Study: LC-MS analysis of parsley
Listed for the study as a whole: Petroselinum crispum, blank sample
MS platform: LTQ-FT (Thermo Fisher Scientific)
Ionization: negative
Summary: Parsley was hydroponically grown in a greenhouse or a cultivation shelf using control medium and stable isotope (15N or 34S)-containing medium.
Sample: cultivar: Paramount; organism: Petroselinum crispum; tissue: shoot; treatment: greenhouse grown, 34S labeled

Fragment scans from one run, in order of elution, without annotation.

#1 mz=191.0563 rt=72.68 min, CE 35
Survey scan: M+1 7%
59.0326 3
71.0388 2
84.9835 74
87.0030 17
93.0367 59
99.0367 3
109.0481 26
111.0652 41
112.8440 1
127.0628 100
134.0337 1
136.9244 4
142.9647 3
145.1557 4
153.0248 5
155.1103 7
163.0675 3
171.0593 28
173.0200 96

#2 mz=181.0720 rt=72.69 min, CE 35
58.9646 5
71.0016 4
72.9437 3
85.0393 4
86.9262 2
89.0225 30
96.9681 2
101.0127 38
113.0210 10
115.0054 3
118.8945 34
124.9932 1
130.9190 15
136.9893 2
142.9672 11
148.9031 9
160.9560 9
163.0312 100

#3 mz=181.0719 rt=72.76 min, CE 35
58.9706 4
70.9955 7
73.0202 3
85.0282 5
86.9630 3
89.0118 27
100.9337 38
113.0425 12
114.9363 3
118.9299 34
125.0626 1
130.9583 16
143.0184 11
148.9475 10
161.0813 7
162.9982 100

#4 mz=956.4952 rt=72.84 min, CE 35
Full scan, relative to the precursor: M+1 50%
291.1839 3
309.1654 6
310.2003 3
327.2368 32
545.2570 14
546.3214 3
563.3632 10
571.5101 4
589.2469 5
676.2325 3
694.3691 3
742.2531 3
808.6741 4
825.4209 17
850.9059 3
851.5097 44
853.6493 3
869.3692 100
895.3237 8
912.5021 36
938.3164 63
939.4288 3

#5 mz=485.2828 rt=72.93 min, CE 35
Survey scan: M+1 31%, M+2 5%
256.3157 2
280.1303 42
281.1984 6
372.3333 3
413.3253 3
414.2043 3
417.1775 2
421.3188 56
422.3902 18
427.3670 7
428.3039 25
429.3166 49
430.3920 8
440.7006 1
446.9311 1
449.2000 6
455.3302 5
467.3932 8
469.3051 100
470.3631 83
471.4207 12

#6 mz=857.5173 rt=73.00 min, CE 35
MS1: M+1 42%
240.8612 12
279.3005 65
297.0210 6
413.4443 4
415.1659 58
416.4357 4
417.2440 4
434.3426 1
575.3705 3
577.4384 100
579.4057 4
595.3001 16
597.6498 4
623.3273 2
655.3155 1
687.4318 2
693.6470 1
739.3518 2
769.9660 2
813.5674 4
829.0073 2
839.7621 3

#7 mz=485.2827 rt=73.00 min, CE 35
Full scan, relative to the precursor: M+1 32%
249.2797 3
257.3094 2
280.2582 48
365.2840 2
372.2906 2
386.2948 5
413.3808 12
414.2499 2
421.4116 49
422.3991 8
424.5104 3
427.3345 7
428.3029 34
429.2980 34
430.4312 6
439.2091 2
449.2235 3
455.3839 7
467.3556 2
469.3405 100
470.3039 67
471.2987 11

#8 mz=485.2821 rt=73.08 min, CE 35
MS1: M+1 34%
249.1435 12
253.1115 2
280.2039 43
281.2287 4
372.2837 3
386.4189 4
387.3191 1
413.2127 7
421.3610 45
422.4117 11
427.2680 7
428.3285 24
429.3670 33
430.4109 4
439.1214 2
449.2971 5
455.4063 6
456.2871 1
467.2232 5
469.3080 100
470.3434 53
471.4546 7

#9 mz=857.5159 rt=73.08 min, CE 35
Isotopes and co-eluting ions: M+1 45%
241.1141 11
277.2778 12
281.3242 6
297.1059 7
315.1837 3
413.3177 7
414.3395 4
415.3771 44
501.2299 2
577.3557 100
578.2562 4
579.4079 4
595.3318 21
669.1284 5
693.0938 2
777.4297 2
785.4500 3
789.2641 2
811.0806 3
811.9804 4
813.7788 2
839.4099 4

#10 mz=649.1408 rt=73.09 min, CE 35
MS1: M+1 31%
254.2101 2
259.9376 1
297.3287 2
417.4003 1
505.4436 1
559.2115 1
564.2966 3
577.4675 1
589.4824 1
595.5625 2
605.2838 100
609.2012 1
612.3137 1
613.3562 3
614.1226 1
615.6064 2
628.9941 2
630.5225 3
631.3090 4

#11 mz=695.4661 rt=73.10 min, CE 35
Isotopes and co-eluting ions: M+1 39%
260.8927 2
268.7931 2
277.2165 2
279.2631 100
383.4345 1
393.1671 2
414.7158 8
415.3243 90
431.3722 1
433.2795 31
443.2560 1
547.5244 1
604.8379 1
630.9711 47
641.1754 1
651.3421 5
652.2335 2
660.3192 2
664.4410 3
676.8454 4
677.4487 2
678.2579 2

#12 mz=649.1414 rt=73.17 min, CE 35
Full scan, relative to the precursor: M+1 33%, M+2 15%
272.1293 2
415.0260 1
487.2670 1
491.6880 1
544.9484 1
547.9949 1
555.2975 2
585.1019 4
586.4132 1
605.2375 100
612.9775 1
614.2637 3
627.7867 1
630.3109 7
631.2516 5
634.7676 4

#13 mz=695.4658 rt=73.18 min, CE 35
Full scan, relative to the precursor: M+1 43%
208.8850 1
278.2764 2
279.2736 100
401.1151 2
415.2925 83
417.1813 4
431.2411 1
433.3070 47
435.2031 2
444.9209 1
497.2360 1
521.5158 1
533.8856 1
545.0909 3
563.6511 1
565.3799 2
596.9777 2
598.8387 2
631.0585 39
649.4865 2
658.9867 1
677.2786 5

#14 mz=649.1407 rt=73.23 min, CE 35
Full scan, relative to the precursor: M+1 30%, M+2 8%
203.1151 2
272.0616 1
279.1523 2
307.0485 1
315.0626 1
456.1647 1
493.4013 1
519.5211 1
528.9644 2
533.7856 2
565.0541 1
566.0717 1
568.5552 4
575.1421 1
588.2570 5
602.9881 2
605.2027 100
606.9099 3
611.1603 1
612.3641 1
613.3018 2
631.4766 2

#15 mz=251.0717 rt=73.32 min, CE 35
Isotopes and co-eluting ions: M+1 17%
116.9788 8
149.0989 18
179.1245 6
180.0951 12
194.0543 7
205.1783 7
206.1594 63
207.1077 100
208.1210 47
208.9487 6
222.2265 64
223.1129 72
232.1793 26

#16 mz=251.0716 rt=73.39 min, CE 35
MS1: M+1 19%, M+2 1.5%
179.0436 17
193.1339 8
194.1353 11
206.0528 49
207.1176 100
208.0674 45
209.1378 19
222.0420 36
223.1495 95
232.1804 7

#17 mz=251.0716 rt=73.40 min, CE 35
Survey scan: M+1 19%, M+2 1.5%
149.0703 11
179.0501 13
206.1204 24
207.1546 94
208.1093 62
209.1412 27
222.1738 60
223.1254 100
224.2196 11

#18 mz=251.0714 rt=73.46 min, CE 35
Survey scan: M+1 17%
117.1068 8
179.2175 21
180.1403 11
207.1776 100
208.2052 65
222.0992 36
223.1520 92
224.1017 24
232.1956 30

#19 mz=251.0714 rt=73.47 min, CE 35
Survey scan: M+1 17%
179.1720 13
206.1155 14
207.1412 100
208.1861 66
209.1832 18
222.0766 62
223.1988 100

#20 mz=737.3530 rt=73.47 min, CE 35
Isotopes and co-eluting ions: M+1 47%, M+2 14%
226.0276 1
251.0770 100
269.2380 1
277.3474 4
380.9376 3
401.4359 4
458.3741 1
605.3543 5
649.3957 1
653.0247 2
676.3807 3
677.2626 2
690.4233 1
691.3258 1
695.2663 6

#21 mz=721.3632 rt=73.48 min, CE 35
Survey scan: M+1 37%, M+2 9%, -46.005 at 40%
391.1034 1
397.2921 17
415.1999 4
483.9494 2
675.1490 100

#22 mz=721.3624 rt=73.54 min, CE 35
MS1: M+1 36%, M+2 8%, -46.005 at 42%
397.1819 17
415.1149 3
470.0983 1
675.2217 100

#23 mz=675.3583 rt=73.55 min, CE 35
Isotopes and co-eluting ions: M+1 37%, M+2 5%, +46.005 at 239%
235.0877 7
253.2224 2
277.2604 4
287.1168 4
305.2472 5
323.2182 1
397.2440 100
415.2044 35

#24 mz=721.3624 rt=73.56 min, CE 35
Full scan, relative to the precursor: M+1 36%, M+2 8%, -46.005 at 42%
238.9633 1
391.1334 4
397.1841 12
398.2093 2
415.3589 3
453.5217 2
469.3292 16
470.3433 8
471.3312 2
483.7939 3
511.5203 2
559.3328 2
594.5294 2
625.6677 4
645.1786 2
660.4412 2
675.0672 52
676.2058 100
677.4951 3
678.4411 2
702.7427 3
704.6632 3

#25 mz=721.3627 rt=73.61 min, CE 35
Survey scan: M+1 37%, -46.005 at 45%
397.1400 13
415.2626 2
469.1711 2
675.1048 100

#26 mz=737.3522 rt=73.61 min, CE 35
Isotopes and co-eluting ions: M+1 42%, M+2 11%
223.2660 1
251.1741 100
271.1882 2
277.0901 2
307.1293 1
387.1833 1
401.3062 2
412.6763 2
485.1874 3
507.5991 3
545.1076 1
575.2025 1
580.4177 1
587.3875 1
648.5052 2
653.2943 3
669.4582 1
677.3069 4
693.6378 2
695.2133 2
718.4934 1
719.3194 3

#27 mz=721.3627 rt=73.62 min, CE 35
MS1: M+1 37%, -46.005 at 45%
374.0976 4
391.0812 6
397.2363 16
398.2056 3
451.4780 3
465.3831 4
469.3669 25
470.4178 10
535.2046 4
542.7580 3
546.5372 2
560.1561 3
588.3204 3
592.4097 4
605.6160 5
625.4947 3
626.1799 4
675.1562 50
676.2552 100
689.3299 3
703.2676 4
704.1125 11

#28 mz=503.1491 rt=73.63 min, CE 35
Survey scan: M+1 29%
203.0589 8
251.0773 100
257.0247 6
269.1616 9
277.3285 11
302.8012 8
310.3490 13
323.2525 7
341.3178 19
347.1773 7
385.4182 11
441.4939 18
442.5386 19
448.4598 19
455.7589 11
457.3049 8
459.1983 12
463.7002 10
467.1854 16
471.4343 7
485.4174 41
488.1163 12

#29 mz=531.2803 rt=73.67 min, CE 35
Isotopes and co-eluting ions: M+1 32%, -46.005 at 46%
235.1524 2
249.2222 87
253.1997 15
485.0442 100

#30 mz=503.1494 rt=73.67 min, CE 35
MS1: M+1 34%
241.7796 4
251.0809 100
298.2425 5
299.2622 6
311.2998 5
323.1896 7
339.2377 8
341.2788 18
359.0965 7
371.2350 7
383.0600 11
425.3316 7
435.4666 5
457.5161 11
458.4965 7
459.3193 6
460.4248 8
467.7325 4
482.9888 11
484.7816 29
485.5634 15
488.1352 18

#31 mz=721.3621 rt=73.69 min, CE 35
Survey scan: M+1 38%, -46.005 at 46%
279.2055 2
353.9954 1
391.0686 5
397.2267 7
398.2848 6
407.9578 1
415.0236 2
449.3982 3
451.1832 2
470.4737 4
485.1651 2
490.4816 1
502.6088 2
509.1169 3
576.4463 2
626.3597 3
654.6600 2
667.7495 3
675.1074 30
676.2255 100
678.3060 3
704.0158 5

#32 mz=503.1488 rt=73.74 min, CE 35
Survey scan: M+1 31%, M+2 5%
221.1348 9
240.9835 5
251.1241 100
257.1786 6
316.8064 6
323.3184 5
325.1218 6
386.0695 7
387.4279 6
411.2411 10
419.2925 7
425.7453 6
446.6780 10
448.0918 6
457.3625 6
459.3023 12
460.9033 5
484.3232 19
485.5086 31
487.1993 5
488.4738 7
489.1374 7

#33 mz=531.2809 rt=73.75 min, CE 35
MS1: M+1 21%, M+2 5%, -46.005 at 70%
235.2021 2
249.2038 89
253.0855 16
281.0620 2
331.1743 1
485.0958 100

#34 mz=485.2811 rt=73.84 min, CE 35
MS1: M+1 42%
249.2060 12
265.2472 2
280.1589 53
281.2115 4
372.2301 2
386.2491 3
413.2725 8
414.3741 2
421.3997 41
422.3600 12
427.2915 5
428.3076 26
429.2937 37
430.2920 6
455.3448 7
456.3457 2
467.2691 4
469.3249 100
470.3055 58
471.2419 9

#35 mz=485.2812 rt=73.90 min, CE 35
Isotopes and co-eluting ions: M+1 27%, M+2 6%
249.1693 7
265.2974 2
280.2102 43
281.2964 3
372.2693 3
385.7481 1
386.3513 4
413.3059 5
414.3208 3
421.3946 43
422.3539 13
427.4161 7
428.3188 23
429.2531 38
430.2421 6
455.2715 7
467.3420 5
469.3318 100
470.3124 62
471.3189 8

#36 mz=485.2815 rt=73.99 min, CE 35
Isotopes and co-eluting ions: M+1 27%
249.2585 4
265.2598 3
280.1546 43
281.2306 5
372.2285 1
386.3398 4
413.2751 8
414.3037 2
421.3865 48
422.4036 12
427.4031 8
428.2867 23
429.2620 38
430.3819 9
449.4036 1
455.2552 8
456.3932 2
467.3373 3
469.3039 100
470.3042 64
471.4075 9

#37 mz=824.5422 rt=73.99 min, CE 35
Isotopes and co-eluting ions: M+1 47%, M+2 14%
280.3323 1
575.3052 1
764.5656 17
765.5189 100
779.5203 1
781.3591 2

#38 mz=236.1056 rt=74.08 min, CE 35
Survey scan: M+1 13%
192.0732 100
207.1170 3
217.1579 3
218.0968 98

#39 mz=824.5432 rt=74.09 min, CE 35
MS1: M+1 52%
765.3284 100
807.4976 2

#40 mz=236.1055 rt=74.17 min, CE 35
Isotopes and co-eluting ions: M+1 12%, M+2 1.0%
192.0524 91
207.1494 2
218.1299 100

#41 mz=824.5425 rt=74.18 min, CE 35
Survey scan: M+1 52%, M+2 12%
277.3648 1
279.3408 2
764.4124 100

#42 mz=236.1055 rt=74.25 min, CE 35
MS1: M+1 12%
192.0799 100
207.2601 2
218.0566 97

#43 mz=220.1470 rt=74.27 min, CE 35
205.1214 100

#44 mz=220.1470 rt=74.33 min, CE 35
205.0914 100

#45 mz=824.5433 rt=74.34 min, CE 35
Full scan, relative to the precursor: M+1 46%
279.2875 1
762.5590 1
764.4167 100

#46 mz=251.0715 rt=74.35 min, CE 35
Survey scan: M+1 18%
165.1305 7
179.0762 8
192.1511 8
193.1284 8
207.1951 48
208.1083 43
222.1405 48
223.1684 100
235.1432 16

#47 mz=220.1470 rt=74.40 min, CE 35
205.1386 100

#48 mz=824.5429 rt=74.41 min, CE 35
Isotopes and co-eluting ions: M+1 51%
279.3365 1
764.3850 100

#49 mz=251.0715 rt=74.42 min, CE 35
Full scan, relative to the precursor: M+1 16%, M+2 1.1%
149.0577 10
178.1672 5
179.0892 10
183.1687 5
194.2495 7
205.0359 9
206.0197 20
207.1893 79
208.1090 43
209.1718 5
222.0839 34
223.1055 100
224.1576 7
236.2239 5

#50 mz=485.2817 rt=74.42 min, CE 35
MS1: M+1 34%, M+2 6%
249.2600 13
253.1496 3
265.3171 1
280.1855 47
281.2596 6
372.2200 2
386.3537 3
413.2078 8
414.2818 2
421.3651 45
422.3806 9
427.2874 6
428.2528 25
429.2902 38
430.3427 5
449.1725 1
455.3054 6
467.4306 4
469.2794 100
470.3570 59
471.4574 8

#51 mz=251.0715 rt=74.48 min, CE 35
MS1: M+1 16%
149.1010 10
169.1030 9
179.1470 14
180.0509 6
193.2133 6
194.2149 11
206.0907 46
207.1530 100
208.0765 40
209.0546 32
222.1223 66
223.1534 83
224.2228 8
233.1599 7

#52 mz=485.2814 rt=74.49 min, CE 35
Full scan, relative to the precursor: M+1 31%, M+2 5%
249.2988 25
253.1605 3
265.2011 1
280.1056 42
281.1514 4
372.3304 2
386.2654 3
413.3114 5
414.2524 1
421.3996 42
422.4569 10
427.4118 5
428.3479 25
429.3124 30
430.3444 7
455.2368 6
456.2855 2
467.2983 3
469.3659 100
470.3430 54
471.3716 7

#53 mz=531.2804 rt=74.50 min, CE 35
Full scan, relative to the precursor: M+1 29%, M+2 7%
235.0568 2
249.2271 84
253.1365 13
281.1088 3
331.0792 2
484.4852 12
485.2000 100
496.2107 3
512.7004 1
513.3192 2

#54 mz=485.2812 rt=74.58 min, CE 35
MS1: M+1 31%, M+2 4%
249.2361 26
253.1239 3
265.2553 2
280.1718 44
281.3119 5
372.2972 3
386.2810 5
413.2649 6
414.3627 2
421.4162 45
422.4371 8
427.3122 5
428.2892 26
429.2895 33
430.3466 7
449.2542 2
455.2639 9
467.2641 2
469.3183 100
470.3084 58
471.4168 7

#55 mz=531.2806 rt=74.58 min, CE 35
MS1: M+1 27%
235.1866 4
249.2008 74
253.1664 13
281.0393 1
485.1648 100
496.3820 2

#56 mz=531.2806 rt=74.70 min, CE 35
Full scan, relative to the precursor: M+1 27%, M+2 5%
219.1344 2
235.1389 1
249.2433 68
253.1417 12
281.2196 2
331.0814 1
484.9946 100
487.3414 2
489.4946 1
496.3320 3
513.2302 2
514.2953 1

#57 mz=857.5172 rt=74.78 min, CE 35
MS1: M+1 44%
241.0486 7
276.8293 4
279.2816 65
296.9681 15
415.1980 38
417.1907 6
433.2828 3
457.1149 2
487.3140 2
575.4749 5
577.3593 100
578.7623 3
579.4471 3
591.3443 3
595.3930 24
693.4682 3
709.7734 1
789.5742 3
800.9644 2
811.2364 2
813.4811 2
848.1713 3

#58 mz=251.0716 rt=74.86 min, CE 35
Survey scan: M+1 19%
148.8544 8
169.1825 8
179.1496 12
180.0589 15
183.1222 13
192.7764 10
194.1580 10
195.0513 11
206.1675 8
207.0655 89
208.0691 62
209.1002 16
222.0882 61
223.2146 100
232.9913 15

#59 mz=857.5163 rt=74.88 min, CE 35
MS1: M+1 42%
241.1474 5
279.2635 95
297.0578 17
413.6783 4
415.2360 54
433.2111 3
503.2962 5
575.2362 1
577.2495 100
579.3049 3
593.4973 2
595.2714 23
597.2974 3
658.3012 2
693.1845 2
718.2009 1
753.9388 2
767.2407 2
793.6180 3
812.4755 2
835.7636 2
839.1053 4

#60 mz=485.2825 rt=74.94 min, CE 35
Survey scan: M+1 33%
265.1889 1
280.2019 43
281.2158 6
372.2640 2
386.2575 5
413.3531 7
414.4563 2
421.4030 44
422.4604 11
427.3432 6
428.2838 26
429.2594 37
430.3357 6
455.2856 6
456.2262 1
467.3690 4
469.2822 100
470.3213 63
471.4388 8

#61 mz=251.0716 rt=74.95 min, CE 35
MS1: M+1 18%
149.0459 6
163.0619 6
179.0866 5
183.1037 11
193.2280 11
205.9207 29
207.0409 100
208.1123 45
209.1223 19
221.2159 18
222.0932 48
223.1228 75
233.1130 25
235.0904 8
235.9564 6

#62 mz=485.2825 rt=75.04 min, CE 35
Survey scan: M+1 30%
256.3215 2
265.1752 2
280.1096 47
281.2314 6
372.2888 2
386.3707 2
413.3037 7
414.3427 1
421.3447 49
422.5042 11
427.2465 6
428.3488 28
429.3352 34
430.3676 7
455.4301 7
456.3967 1
467.3666 4
469.3089 100
470.3414 59
471.2925 7

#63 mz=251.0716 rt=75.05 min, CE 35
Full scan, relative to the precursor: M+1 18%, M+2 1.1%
165.0769 1
168.9105 1
173.9310 1
183.1528 1
192.9643 1
194.1834 2
195.1997 1
206.1405 1
207.2070 9
208.1744 4
209.1092 2
222.0906 7
223.1880 10
232.9774 3
233.8851 1
236.0780 1
251.0736 100
